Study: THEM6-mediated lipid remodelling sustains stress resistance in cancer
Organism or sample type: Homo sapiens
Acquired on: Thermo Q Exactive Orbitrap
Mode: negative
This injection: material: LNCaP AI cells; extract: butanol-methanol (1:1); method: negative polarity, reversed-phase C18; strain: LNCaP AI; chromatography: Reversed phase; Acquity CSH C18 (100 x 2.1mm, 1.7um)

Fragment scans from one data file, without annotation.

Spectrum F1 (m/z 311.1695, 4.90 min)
m/z | Height
:-: | :-:
62.095 | 1
183.013 | 4
311.169 | 100

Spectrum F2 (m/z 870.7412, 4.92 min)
m/z | Height
:-: | :-:
194.947 | 63
249.152 | 54
300.275 | 55
355.356 | 50
460.475 | 57
478.830 | 71
576.806 | 100

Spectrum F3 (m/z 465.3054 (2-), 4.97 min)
m/z | Height
:-: | :-:
66.464 | 4
74.060 | 4
96.960 | 9
117.789 | 4
126.644 | 4
163.729 | 4
192.571 | 4
249.745 | 4
465.304 | 100
500.896 | 5
733.139 | 5
786.029 | 5
904.768 | 5

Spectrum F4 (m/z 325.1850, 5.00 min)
m/z | Height
:-: | :-:
67.145 | 1
106.353 | 1
286.463 | 1
292.395 | 1
325.185 | 100

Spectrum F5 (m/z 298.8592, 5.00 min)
m/z | Height
:-: | :-:
61.502 | 79
76.326 | 73
143.429 | 84
149.868 | 88
166.437 | 100

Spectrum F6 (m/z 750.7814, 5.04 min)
m/z | Height
:-: | :-:
84.058 | 10
96.970 | 52
194.946 | 16
214.936 | 12
216.928 | 20
315.224 | 13
318.878 | 16
402.813 | 16
404.776 | 13
420.825 | 58
438.835 | 47
456.847 | 100
462.064 | 12
594.774 | 13
655.075 | 13

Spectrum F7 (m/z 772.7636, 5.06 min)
m/z | Height
:-: | :-:
88.048 | 22
96.969 | 32
108.042 | 21
176.936 | 38
345.218 | 26
442.807 | 100
460.817 | 98
478.825 | 86
724.229 | 31

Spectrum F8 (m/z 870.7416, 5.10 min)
m/z | Height
:-: | :-:
84.996 | 44
86.913 | 47
96.969 | 72
347.143 | 53
360.036 | 58
460.817 | 100
489.977 | 59
686.472 | 53

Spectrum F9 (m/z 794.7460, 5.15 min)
m/z | Height
:-: | :-:
76.036 | 42
78.958 | 36
84.024 | 48
113.925 | 46
300.009 | 48
335.141 | 47
357.154 | 50
358.170 | 47
544.755 | 100
580.777 | 70
666.042 | 50
679.132 | 52
722.457 | 72
764.303 | 53
771.233 | 71
780.907 | 54

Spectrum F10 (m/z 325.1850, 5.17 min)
m/z | Height
:-: | :-:
91.317 | 2
183.012 | 2
325.184 | 100

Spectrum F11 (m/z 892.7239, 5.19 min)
m/z | Height
:-: | :-:
282.219 | 79
371.857 | 86
374.400 | 88
790.758 | 100

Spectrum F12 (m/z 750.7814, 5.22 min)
m/z | Height
:-: | :-:
71.097 | 13
76.042 | 15
84.095 | 14
96.970 | 77
131.167 | 16
163.040 | 17
163.941 | 13
166.053 | 15
176.937 | 24
194.947 | 21
258.927 | 17
318.877 | 22
336.889 | 23
402.814 | 17
420.825 | 87
438.835 | 33
456.845 | 100
520.987 | 18

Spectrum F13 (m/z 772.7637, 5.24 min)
m/z | Height
:-: | :-:
96.970 | 49
129.835 | 19
194.947 | 30
243.072 | 22
338.085 | 24
427.960 | 22
442.808 | 100
460.814 | 27
478.829 | 81
505.396 | 24
709.022 | 24

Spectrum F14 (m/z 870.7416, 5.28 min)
m/z | Height
:-: | :-:
96.970 | 73
97.927 | 38
99.943 | 42
100.042 | 37
100.109 | 39
161.926 | 37
176.938 | 51
263.945 | 48
441.976 | 52
442.804 | 80
460.821 | 100
576.803 | 63

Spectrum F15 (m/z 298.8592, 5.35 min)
m/z | Height
:-: | :-:
52.517 | 38
72.128 | 42
88.117 | 43
91.324 | 100
97.501 | 44
110.446 | 41
111.623 | 50
228.905 | 45

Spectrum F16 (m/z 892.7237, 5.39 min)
m/z | Height
:-: | :-:
96.969 | 100
116.905 | 78
135.863 | 83
167.929 | 81
467.308 | 86
538.128 | 82
567.446 | 91

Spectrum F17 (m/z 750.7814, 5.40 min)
m/z | Height
:-: | :-:
76.109 | 9
96.970 | 13
132.125 | 10
132.913 | 9
147.056 | 9
176.937 | 12
194.946 | 21
216.928 | 23
300.865 | 10
420.825 | 55
438.836 | 41
456.847 | 100

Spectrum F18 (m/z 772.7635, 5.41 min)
m/z | Height
:-: | :-:
168.828 | 20
191.807 | 22
306.819 | 28
424.799 | 33
442.807 | 100
460.816 | 50
478.827 | 44
693.693 | 25

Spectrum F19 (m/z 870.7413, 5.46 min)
m/z | Height
:-: | :-:
63.091 | 49
96.970 | 84
99.060 | 53
155.809 | 59
187.202 | 63
460.817 | 100
546.756 | 60
775.619 | 64

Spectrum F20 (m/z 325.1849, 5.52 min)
m/z | Height
:-: | :-:
72.228 | 1
87.308 | 1
88.901 | 1
183.012 | 2
325.184 | 100

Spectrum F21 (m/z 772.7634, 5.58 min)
m/z | Height
:-: | :-:
78.958 | 16
96.970 | 30
176.937 | 27
381.936 | 16
442.807 | 100
460.817 | 28
478.827 | 63
529.833 | 19
540.687 | 19
730.735 | 19

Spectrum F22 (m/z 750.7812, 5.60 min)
m/z | Height
:-: | :-:
96.970 | 55
122.977 | 11
176.936 | 15
194.946 | 14
198.918 | 18
216.927 | 18
226.814 | 12
254.280 | 13
402.813 | 24
420.824 | 51
438.835 | 55
456.849 | 100
513.724 | 15
669.133 | 15

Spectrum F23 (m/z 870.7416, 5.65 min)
m/z | Height
:-: | :-:
96.970 | 92
101.935 | 65
125.150 | 66
214.202 | 65
460.816 | 100
478.824 | 91
576.810 | 86
750.758 | 81

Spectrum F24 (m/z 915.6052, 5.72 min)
m/z | Height
:-: | :-:
65.886 | 11
71.011 | 12
176.165 | 11
194.947 | 16
272.760 | 15
277.180 | 100
300.865 | 13
365.347 | 13
389.234 | 84
427.376 | 14
479.265 | 23
483.438 | 14
549.828 | 17
607.396 | 21
684.737 | 13
915.606 | 66

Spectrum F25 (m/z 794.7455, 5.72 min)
m/z | Height
:-: | :-:
256.725 | 79
551.213 | 87
717.768 | 92
724.750 | 100

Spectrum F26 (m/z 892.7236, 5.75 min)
m/z | Height
:-: | :-:
62.956 | 60
96.970 | 79
160.910 | 73
598.792 | 100
817.447 | 88

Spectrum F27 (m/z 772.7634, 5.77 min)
m/z | Height
:-: | :-:
96.970 | 27
133.169 | 14
150.929 | 16
187.163 | 17
252.756 | 17
318.878 | 16
442.807 | 100
460.820 | 23
468.016 | 15
478.830 | 65

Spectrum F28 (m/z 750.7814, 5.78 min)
m/z | Height
:-: | :-:
79.104 | 9
96.970 | 35
138.877 | 10
176.935 | 18
185.154 | 10
194.947 | 20
216.929 | 12
219.870 | 10
318.878 | 13
420.824 | 58
438.835 | 41
456.848 | 100
561.857 | 11
717.844 | 12

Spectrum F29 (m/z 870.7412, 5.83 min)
m/z | Height
:-: | :-:
96.970 | 100
106.142 | 51
151.004 | 61
197.838 | 58
214.859 | 52
405.097 | 62
435.678 | 59
442.811 | 82
478.829 | 88
495.374 | 59
587.341 | 61
776.843 | 61

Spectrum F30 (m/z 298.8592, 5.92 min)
m/z | Height
:-: | :-:
87.964 | 95
146.962 | 94
205.995 | 100

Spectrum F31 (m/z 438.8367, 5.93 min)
m/z | Height
:-: | :-:
78.959 | 30
84.978 | 24
89.929 | 24
96.970 | 100
225.276 | 28
255.168 | 25
300.865 | 55
407.781 | 30

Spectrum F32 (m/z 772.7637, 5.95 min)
m/z | Height
:-: | :-:
55.900 | 14
56.008 | 13
96.970 | 39
176.935 | 20
194.946 | 22
424.797 | 36
442.805 | 100
460.822 | 16
478.829 | 22
524.116 | 17
530.606 | 16
600.829 | 19
738.875 | 18
741.032 | 20

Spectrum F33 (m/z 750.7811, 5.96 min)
m/z | Height
:-: | :-:
67.003 | 9
96.970 | 26
108.112 | 10
141.039 | 11
194.947 | 25
198.919 | 12
216.928 | 18
318.877 | 25
420.827 | 57
438.837 | 47
456.848 | 100
653.848 | 12

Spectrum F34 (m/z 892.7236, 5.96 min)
m/z | Height
:-: | :-:
154.942 | 100
332.656 | 92
333.336 | 77
339.976 | 84
383.192 | 94

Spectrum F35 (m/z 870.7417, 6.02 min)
m/z | Height
:-: | :-:
66.753 | 78
68.582 | 72
68.861 | 68
96.970 | 76
442.805 | 100
576.809 | 91

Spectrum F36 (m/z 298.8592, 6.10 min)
m/z | Height
:-: | :-:
53.960 | 91
235.768 | 100

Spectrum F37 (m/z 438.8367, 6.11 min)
m/z | Height
:-: | :-:
57.044 | 19
78.959 | 29
96.969 | 100
101.039 | 21
104.063 | 29
267.075 | 26

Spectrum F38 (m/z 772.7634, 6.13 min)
m/z | Height
:-: | :-:
96.969 | 28
176.935 | 32
213.271 | 19
424.794 | 23
442.807 | 91
460.818 | 100
478.826 | 65

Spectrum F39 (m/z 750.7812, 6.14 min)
m/z | Height
:-: | :-:
96.970 | 17
152.987 | 9
176.935 | 13
194.946 | 30
244.176 | 8
261.095 | 10
352.713 | 10
420.826 | 48
438.838 | 37
456.847 | 100
473.032 | 9

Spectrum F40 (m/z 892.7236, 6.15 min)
m/z | Height
:-: | :-:
78.959 | 63
84.998 | 56
96.969 | 63
360.772 | 61
537.758 | 65
598.784 | 100
650.030 | 63
